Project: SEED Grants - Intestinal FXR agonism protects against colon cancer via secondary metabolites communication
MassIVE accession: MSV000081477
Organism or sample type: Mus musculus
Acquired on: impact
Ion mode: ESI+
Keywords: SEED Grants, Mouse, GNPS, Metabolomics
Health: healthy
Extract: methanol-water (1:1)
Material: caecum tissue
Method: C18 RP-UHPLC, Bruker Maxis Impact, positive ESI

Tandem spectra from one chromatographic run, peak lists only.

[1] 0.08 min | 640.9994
> 40 %	602.019
10–40 %	191.048 272.996 312.834 331.012 392.958 402.070 480.257 622.030

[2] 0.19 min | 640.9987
> 40 %	602.028
10–40 %	177.049 308.985 329.861 405.974 452.480 474.016 491.475 504.955 513.940 545.357 562.004 582.029 601.978 622.031

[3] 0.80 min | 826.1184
> 40 %	622.029
10–40 %	188.071 205.097 623.032
≤ 10 %	189.074

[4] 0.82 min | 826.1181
> 40 %	622.029
10–40 %	188.070 623.032
≤ 10 %	189.073 205.097

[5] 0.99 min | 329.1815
> 40 %	327.192
10–40 %	98.026 116.073 127.086 141.100 151.085 186.122 213.122
≤ 10 %	96.083 107.047 129.101 130.066 149.059 150.055 152.069 153.067 158.928 164.990 169.091 177.107 185.128 188.066 195.074 196.018 203.152 205.958 215.078 229.074 230.134 235.145 241.124 249.163 253.134 267.170 284.170 285.139

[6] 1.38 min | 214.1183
> 40 %	144.080
10–40 %	117.064 143.075
≤ 10 %	103.056 127.062 133.029 140.910 149.017 152.140 182.025

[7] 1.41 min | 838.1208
> 40 %	622.029
10–40 %	144.081 217.096 623.037
≤ 10 %	175.034 624.048

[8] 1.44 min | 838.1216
> 40 %	622.028
10–40 %	144.081 217.096 623.034
≤ 10 %	218.097 540.004 624.038

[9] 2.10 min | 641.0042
> 40 %	602.021
10–40 %	167.058 203.103 217.032 229.089 242.928 272.966 315.941 358.979 364.062 374.144 406.900 418.045 478.712 508.984 512.740 527.934 529.119 529.503 539.175 551.005 603.036

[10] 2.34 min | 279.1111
> 40 %	177.043 195.054
10–40 %	141.024 159.032 213.062
≤ 10 %	105.068 141.105 149.016 149.057 177.095 178.015 196.056

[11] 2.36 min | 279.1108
> 40 %	195.053
10–40 %	159.032 177.044
≤ 10 %	141.026 196.060

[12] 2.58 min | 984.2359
> 40 %	644.011
10–40 %	363.215 364.215 645.006
≤ 10 %	204.083

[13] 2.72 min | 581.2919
> 40 %	501.336
10–40 %	441.337 502.343 581.291
≤ 10 %	102.090 102.129 118.069 165.107 302.197 330.925 503.328 514.109

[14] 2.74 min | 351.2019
> 40 %	123.055
10–40 %	116.070 124.057
≤ 10 %	104.108 124.008 130.088 131.006 132.096 141.099 145.062 154.999 157.098 166.081 167.023 180.045 190.063 190.119 193.105 195.085 196.107 212.075 212.143 214.913 224.117 233.111 236.140 244.168 249.136 250.112 251.113 253.122 262.056 263.113 301.149 309.999 349.224

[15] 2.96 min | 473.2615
> 40 %	128.070 227.140 255.133
10–40 %	98.098 173.126 197.095 199.145 215.104 228.140 243.096 256.134
≤ 10 %	110.058 129.077 136.075 139.086 156.101 171.091 173.094 181.134 183.112 189.093 194.080 201.120 211.182 213.087 219.139 225.079 235.112 246.160 275.110 289.095 289.976 324.161 342.162 374.199 378.011

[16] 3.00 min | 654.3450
> 40 %	284.124 415.219
10–40 %	155.081 187.071 212.140 240.135 243.134 397.205 416.220
≤ 10 %	132.102 197.129 213.138 256.129 285.129 318.165

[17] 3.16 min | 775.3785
> 40 %	186.123 214.120
10–40 %	141.105 420.205
≤ 10 %	127.089 135.000 167.044 169.095 172.066 187.122 200.142 215.118 218.151 301.113 305.188 310.110 327.206 328.201 369.190 392.087 411.155 421.215 456.231 504.067 519.276 523.149 532.218 547.764 600.460 622.023 643.936 668.817 669.322 685.214 749.728 775.375

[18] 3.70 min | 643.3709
> 40 %	136.075 195.077 212.103 272.171 279.098 294.179 295.138 312.193 486.305
10–40 %	169.132 171.113 181.097 183.149 184.106 187.144 197.129 199.108 211.144 251.105 254.111 255.145 273.175 278.115 296.128 313.154 322.180 348.725 364.184 381.214 390.213 408.229 409.221 426.232 430.250 431.256 599.392

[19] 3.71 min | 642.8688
> 40 %	212.102 272.170 295.138
10–40 %	112.087 136.075 175.119 181.094 183.149 187.145 195.077 199.109 211.143 215.137 226.120 254.114 255.145 278.114 279.096 294.180 296.141 312.191 313.194 314.166 322.180 348.726 381.218 390.218 426.234 470.226 477.285 486.318 506.249 540.231 599.385 602.017 642.862

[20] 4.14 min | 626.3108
> 40 %	623.032 624.033
10–40 %	156.077 492.321 510.333 528.344 541.008
≤ 10 %	110.072 477.992 529.344 546.352 559.029 622.028

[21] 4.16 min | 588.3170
> 40 %	343.165
10–40 %	182.082
≤ 10 %	110.072 136.076 140.069 229.153 344.177 413.263 466.233 558.015

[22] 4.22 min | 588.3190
> 40 %	413.270 490.350
10–40 %	301.218 377.252 395.263 396.259 414.270 431.273 491.350 499.257 558.019
≤ 10 %	131.044 182.087 184.057 189.124 227.182 243.177 260.132 341.230 351.232 353.246 359.240 432.272 472.288 481.253 482.252 550.171 552.225 554.844 568.293 571.342 585.310 585.389 586.043 586.312 586.355

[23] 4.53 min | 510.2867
> 40 %	411.250
10–40 %	412.253 429.262 492.280
≤ 10 %	353.249 385.218 413.263 430.259 510.286

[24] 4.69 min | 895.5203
> 40 %	355.263 369.242 373.272 387.253 405.264
10–40 %	323.236 351.231 356.268 370.245 374.277 388.256 389.265 406.266
≤ 10 %	229.157 324.240 341.245 342.252 352.237 353.246 357.274 371.256 407.273

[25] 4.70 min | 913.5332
> 40 %	355.263 373.273 413.266 427.245
10–40 %	353.250 356.267 371.259 374.275 389.269 408.312 428.248
≤ 10 %	337.247 369.242 375.281 387.255 392.287 405.261 407.283 409.312 414.272 425.229 431.274

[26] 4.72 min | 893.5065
> 40 %	355.263 373.274
10–40 %	339.232 356.267 367.230 369.242 374.278 385.238 403.248
≤ 10 %	337.254 349.217 357.269 368.229 386.240 387.251 404.252

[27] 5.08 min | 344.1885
> 40 %	222.187 239.146
10–40 %	240.151
≤ 10 %	87.026 95.086 96.081 109.054 110.073 119.093 127.019 139.021 155.145 169.107 171.118 183.118 204.175 206.187 223.170 223.189 238.162 240.193 241.140 252.176 262.179 280.175 284.172

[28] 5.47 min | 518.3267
> 40 %	518.327
10–40 %	498.318 516.332
≤ 10 %	95.087 119.086 128.068 129.099 142.933 159.114 161.138 171.114 175.147 197.134 198.129 235.168 244.129 283.155 284.167 295.206 387.271 435.309 438.290 439.280 463.229 465.250 472.322 474.323 480.318 499.326 500.328

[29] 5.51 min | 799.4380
> 40 %	409.161 413.266
10–40 %	373.274 410.166
≤ 10 %	355.262 374.278 391.282 409.233 414.269

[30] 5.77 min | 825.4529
> 40 %	437.196
10–40 %	438.202 439.199
≤ 10 %	110.072 115.087 132.095 153.070 171.075 185.160 201.124 227.111 281.234 292.127 295.139 318.185 325.214 393.892 396.103 409.164 440.210 471.275 471.343 497.045 520.700 690.123 708.372 741.393 782.860 802.972 806.908

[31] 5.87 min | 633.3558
> 40 %	633.358
10–40 %	133.104 185.132
≤ 10 %	85.030 105.069 131.089 131.165 135.070 144.104 157.051 168.175 169.107 175.059 181.027 183.066 184.074 186.142 198.148 201.128 211.058 240.999 242.140 268.037 275.135 285.135 362.248 365.168 377.254 411.259 412.259 413.324 446.159 456.318 607.752 617.419 631.372

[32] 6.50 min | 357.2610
> 40 %	357.262
10–40 %	147.074 211.206
≤ 10 %	119.050 127.124 129.074 132.040 137.135 145.097 163.043 184.951 189.063 191.008 192.182 197.942 200.013 201.857 205.052 208.989 225.079 227.932 248.085 278.061 280.979 303.102 308.006 321.194 332.022 333.143 336.116 338.126

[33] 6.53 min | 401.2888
> 40 %	296.298 401.287
10–40 %	115.964 297.297 355.210
≤ 10 %	87.037 117.072 117.960 120.082 125.989 131.086 132.087 134.105 147.960 149.991 159.073 161.131 179.077 182.147 186.014 215.045 219.102 221.938 258.223 267.064 269.235 269.941 277.138 290.886 291.945 302.334 310.224 318.994 330.050 330.164 346.997

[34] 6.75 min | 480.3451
> 40 %	104.107 184.073 480.341
10–40 %	86.098 125.001 181.026 240.100
≤ 10 %	98.984

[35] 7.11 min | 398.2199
> 40 %	170.995 174.989 185.010 189.006 191.002 199.023 203.021 335.167 337.178 353.178 355.197
10–40 %	132.998 142.998 145.015 149.010 153.021 157.016 161.011 169.020 173.009 176.986 185.050 187.009 195.069 205.017 215.023 215.057 217.035 271.088 284.092 289.094 321.210 333.152 339.219 356.199 357.233

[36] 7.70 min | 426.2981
> 40 %	426.298
10–40 %	140.068 324.329 327.230
≤ 10 %	105.070 107.084 119.082 120.081 131.002 145.990 161.096 182.098 184.885 185.129 191.996 218.872 235.197 239.126 258.182 268.075 283.183 290.014 293.848 305.824 328.227 339.181 349.734 351.212 371.823 382.730 391.326 398.055 402.728 407.341 410.138 416.181

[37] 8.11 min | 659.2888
> 40 %	659.286
≤ 10 %	184.886 188.998 192.920 213.041 239.015 246.783 259.082 289.001 339.038 370.213 375.237 391.170 395.083 412.732 452.161 472.185 477.984 511.151 521.207 527.162 538.976 556.751 558.286 558.999 572.043 573.432 581.266 582.241 583.126 583.263 636.057 639.295 640.310

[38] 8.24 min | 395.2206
> 40 %	174.991 189.006
10–40 %	98.959 116.982 118.968 130.999 140.988 143.000 145.015 148.963 153.027 157.015 158.995 162.993 163.035 167.037 170.996 172.991 173.013 176.984 177.006 181.050 185.010 187.028 191.002 191.028 199.026 203.019 209.084 213.043 217.036 313.161 327.162 347.194 349.193 365.209

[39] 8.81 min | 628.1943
> 40 %	223.062 285.012 299.062 355.070
10–40 %	167.055 225.044 281.051 286.011 300.063 301.063 303.024 341.020 356.071 357.066 359.030 360.026 373.086
≤ 10 %	173.098 224.063 227.023 266.999 268.980 283.037 304.012 361.028 371.119 372.108 374.074 429.094 430.093

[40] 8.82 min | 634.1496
> 40 %	634.153
10–40 %	225.055 285.005 357.065 358.077
≤ 10 %	118.046 120.000 122.036 167.098 167.969 175.007 204.104 205.193 209.876 223.062 227.044 228.050 235.118 246.035 271.070 285.828 286.020 299.069 300.061 301.062 301.086 304.063 345.773 356.069 359.020 365.005 376.080 383.944 429.092 435.280 556.984
